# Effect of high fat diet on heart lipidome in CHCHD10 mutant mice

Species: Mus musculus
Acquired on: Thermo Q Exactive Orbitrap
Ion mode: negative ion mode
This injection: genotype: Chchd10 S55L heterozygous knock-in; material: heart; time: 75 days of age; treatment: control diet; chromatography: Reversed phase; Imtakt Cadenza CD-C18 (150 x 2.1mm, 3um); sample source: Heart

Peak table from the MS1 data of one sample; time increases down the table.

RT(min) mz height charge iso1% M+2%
20.92 1029.605 6.5e4 1 72 -
20.92 974.596 4.5e4 - - -
20.94 886.655 6.0e5 1 60 20
20.94 612.558 3.8e5 1 44 -
20.94 629.548 2.9e5 1 39 -
20.94 822.566 1.6e5 1 50 -
20.94 933.629 1.2e5 1 65 -
20.94 680.546 4.5e4 - - -
20.96 1211.749 2.1e5 1 63 -
20.96 906.609 8.8e4 - - -
20.96 839.557 8.2e4 - - -
20.96 903.647 5.1e4 1 64 -
20.96 709.563 5.1e4 - - -
20.96 1000.608 4.4e4 - - -
20.98 959.645 7.9e4 1 47 -
20.98 954.644 7.5e4 1 46 -
20.98 1217.790 6.3e4 - - -
21.00 769.624 3.1e5 1 51 -
21.00 1032.736 5.8e4 - - -
21.00 1464.963 5.5e4 - - -
21.00 1078.626 4.5e4 1 56 -
21.02 866.592 8.9e4 1 83 -
21.04 798.603 5.7e5 1 50 -
21.04 848.618 2.6e5 1 45 -
21.04 614.529 2.2e5 1 42 34
21.04 692.545 5.0e4 - - -
21.04 889.572 4.7e4 - - -
21.06 693.579 1.3e5 1 43 -
21.06 872.579 8.2e4 1 62 -
21.06 824.578 7.2e4 - - -
21.06 1397.348 5.0e4 - - -
21.06 666.561 4.8e4 - - -
21.08 756.590 4.9e5 1 46 13
21.08 676.589 2.0e5 1 50 -
21.08 1216.786 1.3e5 - - -
21.08 737.595 9.6e4 1 48 -
21.08 944.664 7.9e4 1 53 -
21.08 899.537 7.1e4 - - -
21.08 726.581 6.6e4 1 55 -
21.08 950.534 5.0e4 - - -
